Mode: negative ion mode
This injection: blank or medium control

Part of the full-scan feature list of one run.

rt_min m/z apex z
4.98 136.008 1.7e5 -
4.98 253.216 1.4e5 -
4.98 237.015 7.1e4 -
5.01 289.010 9.1e4 -
5.01 251.050 8.3e4 -
5.01 115.050 6.8e4 -
5.05 238.107 1.3e5 -
5.05 95.024 1.0e5 -
5.05 316.021 9.5e4 -
5.05 90.008 7.4e4 -
5.08 153.019 1.0e5 -
5.11 330.027 1.1e5 -
5.11 152.070 9.7e4 -
5.11 156.101 8.5e4 -
5.11 279.251 7.6e4 -
5.14 255.026 1.4e5 -
5.14 368.035 1.2e5 -
5.14 248.031 7.5e4 -
5.18 239.139 1.2e5 -
5.18 185.028 1.2e5 -
5.18 311.042 1.1e5 -
5.18 220.177 1.0e5 -
5.18 122.006 9.8e4 -
5.18 200.028 8.6e4 -
5.18 260.042 7.8e4 -
5.18 124.050 6.7e4 -
5.18 207.999 5.7e4 -
5.21 183.101 9.4e4 -
5.21 294.178 6.9e4 -
5.21 124.002 6.8e4 -
5.21 141.065 6.6e4 -
5.24 141.090 1.1e5 -
5.24 212.074 7.4e4 -
5.24 131.011 6.8e4 -
5.24 150.042 5.9e4 -
5.27 234.025 8.5e4 -
5.27 136.021 8.0e4 -
5.31 284.031 1.1e5 -
5.31 193.025 9.8e4 -
5.31 218.023 7.8e4 -
5.31 127.038 7.5e4 -
5.34 152.993 9.1e4 -
5.34 163.060 9.1e4 -
5.34 166.024 8.3e4 -
5.38 181.027 1.6e5 -
5.38 125.034 1.4e5 -
5.38 173.044 1.3e5 -
5.38 211.036 1.1e5 -
5.38 303.232 1.0e5 -
5.38 146.017 7.2e4 -
5.38 130.057 6.0e4 -
5.41 82.028 1.2e5 -
5.41 378.072 1.1e5 -
5.41 290.042 8.8e4 -
5.44 149.059 8.6e4 -
5.44 296.031 7.9e4 -
5.44 266.031 6.7e4 -
5.44 319.021 6.1e4 -
5.48 237.004 1.2e5 -
5.48 273.088 1.2e5 -
5.48 157.963 9.7e4 -
5.48 167.052 9.2e4 -
5.48 331.031 8.8e4 -
5.51 184.060 9.0e4 -
5.54 352.040 1.1e5 -
5.54 260.042 9.6e4 -
5.54 116.024 8.1e4 -
5.54 220.036 6.4e4 -
5.54 268.010 6.0e4 -
5.58 248.025 1.6e5 -
5.58 208.038 1.1e5 -
5.58 136.941 9.8e4 -
5.58 174.980 8.8e4 -
5.58 142.022 7.7e4 -
5.58 111.007 7.4e4 -
5.58 258.005 7.3e4 -
5.58 172.097 5.6e4 -
5.61 271.227 1.3e5 -
5.61 238.046 8.1e4 -
5.61 212.074 6.7e4 -
5.64 76.968 8.2e4 -
5.64 357.047 7.5e4 -
5.64 235.120 6.9e4 -
5.67 293.053 1.1e5 -
5.67 178.024 1.0e5 -
5.67 294.242 8.6e4 -
5.67 251.050 7.6e4 -
5.67 124.002 7.0e4 -
5.67 112.022 6.6e4 -
5.70 90.026 1.3e5 -
5.70 136.039 1.2e5 -
5.70 160.060 1.1e5 -
5.70 211.025 9.9e4 -
5.74 112.998 1.3e5 -
5.74 216.015 9.2e4 -
5.74 183.101 8.7e4 -
5.74 208.044 6.0e4 -
5.77 127.013 1.4e5 -
5.77 172.014 1.0e5 -
5.77 265.147 1.0e5 -
5.77 110.071 8.8e4 -
5.77 196.035 7.7e4 -
5.80 235.009 9.9e4 -
5.80 200.172 9.3e4 -
5.80 126.903 8.2e4 -
5.80 156.102 7.9e4 -
5.80 192.003 7.0e4 -
5.80 342.263 6.9e4 -
5.84 221.020 8.7e4 -
5.84 149.059 7.2e4 -
5.87 169.909 1.1e5 -
5.90 142.003 9.7e4 -
5.90 266.042 9.4e4 -
5.90 126.018 8.7e4 -
5.94 156.065 1.5e5 -
5.97 257.238 1.1e5 -
5.97 83.012 9.5e4 -
5.97 122.006 7.4e4 -
6.00 184.060 1.1e5 -
6.00 220.178 9.4e4 -
6.00 153.019 9.2e4 -
6.00 237.015 6.4e4 -
6.03 175.010 1.0e5 -
6.07 170.017 9.8e4 -
6.07 266.031 9.2e4 -
6.07 316.042 8.2e4 -
6.10 152.070 8.7e4 -
6.13 289.010 6.1e4 -
6.17 242.031 1.1e5 -
6.17 189.023 8.8e4 -
6.17 213.148 7.8e4 -
6.17 162.029 7.7e4 -
6.17 156.011 7.2e4 -
6.17 177.012 6.7e4 -
6.20 112.014 1.1e5 -
6.20 92.024 1.1e5 -
6.20 130.013 9.1e4 -
6.20 232.046 7.4e4 -
6.23 285.270 7.9e4 -
6.27 256.036 9.5e4 -
6.27 200.172 7.9e4 -
6.27 173.993 7.2e4 -
6.27 126.903 6.6e4 -
6.27 133.064 6.2e4 -
6.30 132.055 1.6e5 -
6.30 232.983 1.4e5 -
6.30 185.028 1.1e5 -
6.30 275.031 1.1e5 -
6.30 225.043 7.1e4 -
6.33 271.227 1.1e5 -
6.33 129.029 1.0e5 -
6.33 116.042 9.0e4 -
6.33 260.042 8.3e4 -
6.33 183.101 7.5e4 -
6.33 136.021 7.1e4 -
6.33 294.242 6.6e4 -
6.37 388.032 1.1e5 -
6.37 303.037 8.5e4 -
6.37 265.147 8.2e4 -
6.37 257.021 8.2e4 -
6.37 186.932 7.5e4 -
6.37 303.232 6.8e4 -
6.37 406.900 6.7e4 -
6.40 197.030 8.8e4 -
6.43 229.047 9.5e4 -
6.46 254.042 6.8e4 -
6.50 293.053 1.2e5 -
6.50 127.038 8.8e4 -
6.53 166.060 5.7e4 -
6.56 248.025 1.3e5 -
6.56 101.006 1.2e5 -
6.56 128.070 1.2e5 -
6.56 242.175 8.5e4 -
6.56 398.019 8.5e4 -
6.56 149.009 8.3e4 -
6.56 155.106 8.2e4 -
6.56 178.014 7.5e4 -
6.60 196.035 8.1e4 -
6.60 216.015 7.7e4 -
6.60 162.958 5.6e4 -
6.63 164.001 1.1e5 -
6.63 153.029 1.1e5 -
6.63 149.984 1.1e5 -
6.63 243.024 8.6e4 -
6.67 409.053 9.6e4 -
6.67 351.027 8.8e4 -
6.67 280.997 7.5e4 -
6.67 165.065 7.0e4 -
6.70 136.008 1.6e5 -
6.70 212.009 9.1e4 -
6.70 182.519 8.2e4 -
6.70 187.060 7.6e4 -
6.70 124.002 7.4e4 -
6.73 115.002 1.4e5 -
6.73 250.035 1.3e5 -
6.73 118.039 9.6e4 -
6.73 211.035 9.4e4 -
6.73 136.941 9.4e4 -
6.73 154.946 9.3e4 -
6.73 163.060 6.9e4 -
6.73 137.509 5.5e4 -
6.77 82.028 1.2e5 -
6.77 205.007 1.1e5 -
6.77 155.992 1.1e5 -
6.77 95.024 9.6e4 -
6.77 111.936 9.4e4 -
6.77 175.010 8.5e4 -
6.80 130.094 9.2e4 -
6.80 266.042 7.4e4 -
6.80 127.050 7.3e4 -
6.80 368.035 6.6e4 -
6.80 251.051 6.5e4 -
6.83 156.011 9.7e4 -
6.83 273.088 8.2e4 -
6.83 277.183 7.8e4 -
6.83 116.024 5.6e4 -
6.83 189.004 5.5e4 -
6.87 295.021 1.2e5 -
6.87 184.060 8.4e4 -
6.87 250.144 7.4e4 -
6.87 210.079 5.3e4 -
6.90 199.096 1.0e5 -
6.90 213.148 9.3e4 -
6.90 255.026 9.2e4 -
6.90 390.047 8.8e4 -
6.90 357.047 8.3e4 -
6.90 174.980 8.2e4 -
6.90 297.151 8.0e4 -
6.90 139.050 8.0e4 -
6.90 254.042 6.4e4 -
6.93 96.976 1.4e5 -
6.93 172.014 1.0e5 -
6.93 238.107 9.3e4 -
6.93 147.028 9.0e4 -
6.93 368.054 8.4e4 -
6.93 294.178 8.1e4 -
6.93 212.074 7.9e4 -
6.93 199.036 7.8e4 -
6.93 278.042 7.4e4 -
6.93 303.037 7.2e4 -
6.96 251.024 1.3e5 -
6.96 189.023 1.0e5 -
6.96 121.039 8.6e4 -
7.00 160.948 7.0e4 -
7.03 129.029 7.5e4 -
7.03 153.019 7.4e4 -
7.03 204.023 6.5e4 -
7.07 228.204 1.2e5 -
7.07 183.003 1.1e5 -
7.07 167.008 1.0e5 -
7.07 378.072 9.0e4 -
7.07 398.019 6.3e4 -
7.07 177.091 5.7e4 -
7.10 311.167 1.0e5 -
7.10 201.112 1.0e5 -
7.10 112.050 9.8e4 -
7.13 136.008 1.6e5 -
7.13 173.080 1.5e5 -
7.17 254.248 7.6e4 -
7.17 235.120 6.3e4 -
7.17 351.027 6.0e4 -
7.17 135.018 5.5e4 -
7.20 192.004 8.2e4 -
7.20 297.152 6.6e4 -
7.20 227.164 5.9e4 -
7.20 118.007 5.5e4 -
7.23 116.927 1.2e5 -
7.23 115.002 1.1e5 -
7.23 153.029 8.4e4 -
7.23 76.968 8.0e4 -
7.23 160.060 7.7e4 -
7.23 241.047 7.2e4 -
7.23 194.938 7.0e4 -
7.27 297.242 1.2e5 -
7.27 139.974 1.1e5 -
7.27 173.044 9.8e4 -
7.27 406.900 8.6e4 -
7.27 239.058 7.0e4 -
7.27 303.232 6.8e4 -
7.30 134.034 8.7e4 -
7.30 140.034 8.6e4 -
7.30 175.010 8.3e4 -
7.33 163.060 8.9e4 -
7.37 327.037 6.6e4 -
7.37 200.172 5.7e4 -
7.40 182.520 1.1e5 -
7.40 116.042 9.2e4 -
7.40 185.028 7.6e4 -
7.40 301.010 7.5e4 -
7.40 297.026 6.9e4 -
7.40 173.993 5.5e4 -
7.44 204.015 1.5e5 -
7.44 303.037 7.8e4 -
7.44 166.024 7.5e4 -
7.44 95.024 7.4e4 -
7.44 357.047 6.8e4 -
7.44 184.060 6.5e4 -
7.44 172.104 5.3e4 -
7.44 248.031 4.7e4 -
7.47 136.008 1.5e5 -
7.47 239.139 8.1e4 -
7.47 149.009 8.0e4 -
7.47 364.032 4.7e4 -
7.50 248.079 1.0e5 -
7.50 248.025 8.2e4 -
7.50 122.992 6.3e4 -
7.50 211.025 5.4e4 -
7.54 368.054 1.0e5 -
7.54 138.942 7.9e4 -
7.57 295.020 1.1e5 -
7.57 220.036 7.4e4 -
7.60 103.997 1.4e5 -
7.60 183.101 8.4e4 -
7.60 130.057 7.8e4 -
7.60 273.088 7.3e4 -
7.60 172.141 5.9e4 -
7.60 107.049 5.7e4 -
7.63 136.009 9.4e4 -
7.63 237.015 6.8e4 -
7.63 142.003 6.2e4 -
7.67 136.941 7.4e4 -
7.67 116.024 7.3e4 -
7.67 87.027 6.8e4 -
7.67 239.058 5.4e4 -
7.70 136.008 1.6e5 -
7.70 90.008 1.0e5 -
7.70 266.042 9.9e4 -
7.70 273.015 6.6e4 -
7.70 232.046 5.5e4 -
7.74 333.026 1.1e5 -
7.74 303.026 9.1e4 -
7.77 243.025 8.8e4 -
7.77 352.040 7.6e4 -
7.77 390.047 7.1e4 -
7.77 278.042 6.9e4 -
7.81 136.039 9.9e4 -
7.81 82.028 9.5e4 -
7.81 330.027 7.7e4 -
7.81 155.106 7.5e4 -
7.81 316.042 7.3e4 -
7.81 93.000 5.2e4 -
7.84 235.169 7.8e4 -
7.84 211.036 5.4e4 -
7.88 368.035 8.4e4 -
7.88 156.011 7.7e4 -
7.88 307.021 7.5e4 -
7.88 189.023 7.4e4 -
7.88 172.096 6.6e4 -
7.88 210.025 5.3e4 -
7.88 133.085 4.9e4 -
7.91 242.175 9.7e4 -
7.91 173.993 7.5e4 -
7.91 115.050 6.2e4 -
7.94 85.011 9.7e4 -
7.94 92.024 9.4e4 -
7.94 95.024 9.3e4 -
7.94 147.028 6.9e4 -
7.94 351.027 6.7e4 -
7.94 199.036 6.3e4 -
7.94 130.945 5.9e4 -
7.97 198.012 7.2e4 -
7.97 266.042 6.9e4 -
7.97 140.034 6.7e4 -
7.97 189.004 6.6e4 -
7.97 144.073 6.6e4 -
8.00 130.094 6.6e4 -
8.00 197.030 6.3e4 -
8.00 193.025 5.7e4 -
8.00 208.044 5.0e4 -
8.04 124.002 7.9e4 -
8.04 87.027 6.6e4 -
8.04 284.031 6.1e4 -
8.04 215.046 5.8e4 -
8.04 273.016 4.6e4 -
8.06 260.042 8.1e4 -
8.06 155.070 6.7e4 -
8.06 125.096 5.4e4 -
8.10 191.019 1.5e5 -
8.10 175.010 9.9e4 -
8.10 221.020 7.6e4 -
8.10 271.227 7.2e4 -
8.10 239.058 6.6e4 -
8.13 181.998 8.9e4 -
8.13 201.112 8.3e4 -
8.13 131.011 7.0e4 -
8.13 165.065 5.9e4 -
8.17 154.946 8.6e4 -
8.17 178.024 8.1e4 -
8.17 153.019 6.8e4 -
8.17 135.946 5.5e4 -
8.20 90.026 1.2e5 -
8.20 149.059 8.0e4 -
8.20 275.031 7.4e4 -
8.20 172.141 6.2e4 -
8.20 115.050 6.1e4 -
8.23 126.054 1.4e5 -
8.23 112.050 7.2e4 -
8.23 138.942 4.7e4 -
8.27 159.001 1.0e5 -
8.27 265.147 7.5e4 -
